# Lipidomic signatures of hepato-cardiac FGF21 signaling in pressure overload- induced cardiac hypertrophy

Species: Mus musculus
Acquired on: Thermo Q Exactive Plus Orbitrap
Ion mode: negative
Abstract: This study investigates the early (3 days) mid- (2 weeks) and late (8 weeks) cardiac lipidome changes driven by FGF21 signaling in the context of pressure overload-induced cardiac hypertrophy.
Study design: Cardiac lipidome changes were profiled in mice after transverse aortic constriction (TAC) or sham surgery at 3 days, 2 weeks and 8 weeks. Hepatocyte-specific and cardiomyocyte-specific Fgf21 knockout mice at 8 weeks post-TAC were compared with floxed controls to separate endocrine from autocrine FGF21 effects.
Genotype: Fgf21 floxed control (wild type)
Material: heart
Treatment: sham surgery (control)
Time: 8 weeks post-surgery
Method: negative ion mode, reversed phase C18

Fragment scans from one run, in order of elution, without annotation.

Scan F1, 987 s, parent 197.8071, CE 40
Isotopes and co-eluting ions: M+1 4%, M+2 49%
61.9868 62
160.8412 38
162.8382 100
197.8074 45

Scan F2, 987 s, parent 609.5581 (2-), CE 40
109.8044 45
202.2804 37
421.0756 45
517.8529 46
563.5536 100
572.1481 50

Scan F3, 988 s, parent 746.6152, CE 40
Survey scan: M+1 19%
61.9868 100
154.9517 6
584.3298 8
700.6092 11
719.3408 8

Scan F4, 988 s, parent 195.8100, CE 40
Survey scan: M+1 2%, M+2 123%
61.9868 32
160.8412 100
163.8890 4
195.8105 35

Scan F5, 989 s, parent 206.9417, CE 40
68.9941 2
75.0017 2
79.9560 4
92.9942 5
116.9942 6
118.9916 5
122.0598 2
139.8910 3
143.0488 7
160.8853 29
161.8844 3
162.9819 5
164.8946 74
166.9920 6
171.8811 3
174.8601 100
186.9980 4
206.9421 10

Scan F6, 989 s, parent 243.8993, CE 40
61.9868 100
115.9194 3
119.9224 2
151.9124 2
159.8929 5
197.9058 21
243.8998 18

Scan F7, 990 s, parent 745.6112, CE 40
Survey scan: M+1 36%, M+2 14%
56.1014 41
61.9868 100
68.2911 51
71.0001 71
76.2451 50
198.6751 50
239.3322 56
253.5524 49

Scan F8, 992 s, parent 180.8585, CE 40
68.9942 2
79.9558 3
92.9926 2
94.9927 1
104.9943 1
108.9895 1
115.9197 1
132.9895 1
136.9824 2
140.9945 1
160.9849 1
161.0009 1
163.8867 4
164.8946 3
180.8584 100

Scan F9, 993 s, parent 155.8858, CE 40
56.0684 1
58.0284 8
59.0124 1
70.0282 1
84.0440 10
85.0281 2
96.0442 1
97.0281 2
110.0596 1
123.0313 2
139.8910 10
155.8860 100

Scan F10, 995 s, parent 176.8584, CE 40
92.9943 13
108.0443 1
113.0008 4
115.9191 2
116.9946 1
128.9944 2
134.0884 1
141.8674 2
159.8840 16
160.8916 9
170.8070 1
173.7944 1
176.8579 100

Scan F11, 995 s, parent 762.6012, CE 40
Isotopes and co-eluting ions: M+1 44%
61.9868 100
121.9644 2
542.8297 2
544.2731 3

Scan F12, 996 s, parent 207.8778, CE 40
161.8847 100
164.8946 3
207.8780 12

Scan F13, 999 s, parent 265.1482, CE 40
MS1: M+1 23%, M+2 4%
69.9796 3
79.9558 3
96.9587 100
128.9947 2
140.9954 2
176.9955 2
178.9914 4
197.0020 3
216.9890 6
224.9971 5
244.9843 5
265.1480 79

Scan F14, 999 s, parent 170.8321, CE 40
61.9869 16
68.9940 4
78.0027 3
82.9923 4
92.9943 16
102.9980 4
104.9942 29
113.9358 3
120.9893 4
124.8928 5
130.9933 6
142.9913 17
150.1822 3
150.9995 5
170.8324 100

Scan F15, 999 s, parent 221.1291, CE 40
58.0283 8
61.9869 75
89.0540 8
94.0648 42
104.9945 10
116.9944 12
133.0438 14
136.0756 100
137.0010 9
140.9942 7
144.8964 72
145.8983 8
152.9948 7
154.9917 29
159.8841 42
160.8921 90
161.0017 9
161.8930 8
174.8796 23
176.1072 77
177.0345 15
180.9913 12
181.0081 9
188.8874 18
192.9885 11
200.9970 12
203.0834 7
221.1299 37

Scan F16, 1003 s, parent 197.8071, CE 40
61.9868 49
160.8412 37
162.8382 100
197.8073 48

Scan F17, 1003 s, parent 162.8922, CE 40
61.9868 1
68.9943 1
69.0071 1
79.9562 1
91.0172 1
92.9943 12
94.9926 1
116.9195 5
118.9913 3
119.0121 1
119.0491 1
121.0401 1
142.9916 6
145.8897 6
162.8926 100

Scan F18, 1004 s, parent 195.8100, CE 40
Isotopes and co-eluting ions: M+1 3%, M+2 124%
61.9869 27
160.8412 100
163.8887 5
195.8104 39

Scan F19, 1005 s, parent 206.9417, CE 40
79.9557 3
92.9944 4
116.9942 6
118.9920 6
139.8908 3
143.0490 6
148.8995 2
160.8853 27
161.8845 2
162.9821 6
164.8946 61
166.9920 5
171.8806 5
174.8601 100
186.9983 6
206.9419 9

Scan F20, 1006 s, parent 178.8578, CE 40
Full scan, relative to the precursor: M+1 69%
58.9169 1
90.9967 2
92.9943 3
100.9246 1
111.0037 1
116.9190 1
121.0287 1
130.9918 2
134.9866 2
143.8638 1
151.0753 1
158.9866 1
159.0052 1
161.8848 16
162.8926 9
178.8577 100

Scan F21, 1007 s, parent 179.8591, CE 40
112.0188 1
135.0555 2
136.0755 1
144.8707 1
147.8910 1
174.1042 1
179.8584 100

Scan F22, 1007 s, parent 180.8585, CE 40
68.9941 1
79.9558 4
92.9922 3
94.9927 1
104.9942 1
132.9896 1
136.9825 2
140.9949 1
160.9851 1
161.0013 1
163.8870 5
164.8946 3
180.8583 100

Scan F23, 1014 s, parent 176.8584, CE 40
50.0481 1
69.9264 1
74.9106 1
92.9942 11
113.0005 3
115.9193 2
128.9942 1
141.8669 2
144.8901 1
159.8841 13
160.8918 7
176.8580 100

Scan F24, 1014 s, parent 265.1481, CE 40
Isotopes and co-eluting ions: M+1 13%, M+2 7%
96.9586 100
178.9920 3
216.9895 4
224.9972 3
244.9847 5
265.1481 72

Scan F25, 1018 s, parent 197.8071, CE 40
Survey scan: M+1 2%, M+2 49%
61.9868 37
160.8411 33
162.8382 100
197.8074 50

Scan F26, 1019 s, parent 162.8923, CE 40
61.9870 1
68.9941 1
79.9556 1
91.0175 1
92.9943 13
94.9927 1
114.9991 1
116.9196 5
118.9914 2
119.0128 1
119.0492 1
142.9917 7
145.8897 6
162.8926 100

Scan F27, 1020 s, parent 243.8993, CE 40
61.9868 100
115.9193 4
159.8929 7
197.9058 20
243.8997 20

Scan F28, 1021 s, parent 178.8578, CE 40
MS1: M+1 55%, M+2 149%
75.1047 1
90.9966 1
92.9943 3
116.9192 1
128.9942 1
130.9914 2
134.9865 1
138.9987 1
143.8640 1
151.0753 1
158.9880 1
159.0052 1
161.8848 14
162.8925 8
178.8577 100

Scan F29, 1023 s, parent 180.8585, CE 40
68.9940 1
79.9558 3
92.9924 2
94.9925 1
115.9194 1
132.9895 1
136.9827 2
140.9948 1
160.9841 1
161.0013 1
163.8868 4
164.8944 2
180.8583 100

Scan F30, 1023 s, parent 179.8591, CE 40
103.9530 1
135.0550 2
136.0756 1
147.8922 1
179.8583 100
